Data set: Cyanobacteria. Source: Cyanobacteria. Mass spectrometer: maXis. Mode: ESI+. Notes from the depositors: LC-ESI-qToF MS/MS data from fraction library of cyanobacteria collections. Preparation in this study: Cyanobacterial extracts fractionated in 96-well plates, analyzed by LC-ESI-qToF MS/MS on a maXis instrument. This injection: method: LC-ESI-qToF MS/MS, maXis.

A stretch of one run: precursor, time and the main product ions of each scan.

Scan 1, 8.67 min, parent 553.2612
mz,intensity
119.9587,2
158.9636,5
252.1870,3
255.2781,3
271.0520,3
281.2981,2
281.8997,2
286.1227,3
288.9240,3
305.2204,3
328.0170,3
331.9361,3
333.2069,3
337.2003,2
350.8997,5
412.1824,3
416.9765,3
419.1732,6
420.1938,2
427.3265,3
442.3000,2
459.0610,3
477.3331,2
522.9996,3
524.8264,3
533.5438,2
537.0089,2
537.1819,3
541.0360,3
544.4604,2
551.1495,2
551.3611,3
551.5820,2
553.2563,100

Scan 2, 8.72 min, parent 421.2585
mz,intensity
127.1457,6
140.0690,7
147.9381,7
153.0621,9
158.9614,6
177.1137,7
216.9199,6
226.9515,7
233.1506,7
238.9544,5
288.9211,11
294.8369,6
319.1449,7
325.2693,5
337.2112,9
349.2834,8
350.8828,6
352.8971,6
381.3397,4
383.3370,8
388.2275,6
394.8675,7
403.8204,6
418.2536,6
418.3432,7
421.2547,100

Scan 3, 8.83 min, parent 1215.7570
mz,intensity
158.9618,9
259.1559,7
437.1781,10
649.3981,5
770.8418,8
1013.1904,8
1025.6011,8
1215.7426,100

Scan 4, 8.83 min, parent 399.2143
mz,intensity
105.9577,6
128.9540,6
143.0167,6
147.0073,6
176.9863,11
186.9729,5
195.0491,6
205.0173,8
229.0263,6
243.0665,7
301.2061,6
302.2122,5
317.1709,7
335.2180,6
351.2041,4
356.1982,6
358.2144,6
381.2000,9
396.4045,6
399.2099,100

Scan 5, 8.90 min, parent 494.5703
mz,intensity
179.1486,4
195.1246,3
218.9091,4
226.9507,16
226.9742,4
243.9398,3
283.1858,4
284.1750,3
286.8942,3
288.9214,8
299.2036,3
301.9053,4
309.2358,4
321.0826,4
356.9090,3
360.8885,4
362.9300,3
366.1657,3
370.0876,3
381.3213,3
406.1837,5
413.2702,3
425.3048,3
439.3374,4
465.7892,3
468.8570,3
492.5414,3
494.5633,100

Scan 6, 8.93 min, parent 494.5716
mz,intensity
102.0664,27
110.1071,29
195.0744,23
195.1078,21
226.9517,86
239.1512,17
242.2789,21
279.1562,30
288.9235,100
290.8078,25
320.8721,20
348.1647,22
356.9091,31
357.9025,33
359.9651,22
360.9059,21
361.6664,21
362.9279,31
373.7068,21
413.0677,24
425.2061,20
492.5527,33

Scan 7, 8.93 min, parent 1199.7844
mz,intensity
107.9789,9
226.9573,6
362.9258,5
367.2480,8
438.1740,8
479.2961,10
553.7811,8
653.1450,7
792.0917,9
836.8752,9
837.9522,7
887.4901,6
1196.8390,7
1196.9885,9
1197.7540,7
1199.7770,100

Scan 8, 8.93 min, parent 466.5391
mz,intensity
107.9624,57
174.0991,70
210.9956,66
242.2781,100
271.3207,57
313.2104,50
421.2548,76
443.2380,57
443.2890,46
444.4876,87

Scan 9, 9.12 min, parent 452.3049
mz,intensity
194.0915,33
295.1922,27
321.2036,27
371.3326,26
381.3053,27
397.2358,25
411.2048,26
415.0439,25
424.3243,21
426.3330,73
452.3067,100

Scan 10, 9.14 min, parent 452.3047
mz,intensity
188.9821,40
245.1349,43
290.1735,48
339.2904,54
346.7512,48
371.1910,42
383.3182,42
388.7806,69
426.3365,100
429.2418,44
450.2339,43
450.4769,44
452.3112,83

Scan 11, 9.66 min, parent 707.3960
mz,intensity
133.0890,10
135.0525,10
173.1313,8
215.0507,9
226.9533,16
243.9471,11
286.9007,8
351.2164,8
362.9404,10
378.8298,9
385.2252,9
420.8870,9
430.9160,13
466.5265,8
467.5414,8
490.8110,8
498.9089,11
516.1125,9
522.6078,11
537.2460,10
566.8875,14
567.8857,9
574.1324,9
577.4468,8
621.4426,8
624.8459,8
639.0553,10
664.9526,8
674.7812,8
675.4535,10
682.3820,10
703.3214,11
705.1398,9
705.4899,13
705.5753,12
707.3904,100

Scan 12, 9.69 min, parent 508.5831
mz,intensity
135.0981,9
172.1650,12
226.9517,13
256.2658,11
257.2574,9
284.2918,22
285.3009,9
306.8905,9
318.7945,11
362.9268,9
373.9058,12
374.8745,6
413.1474,10
430.9327,10
438.6644,13
438.7603,10
439.1473,10
439.2858,12
447.8411,9
462.8112,12
472.2964,9
506.5730,15
508.5766,100
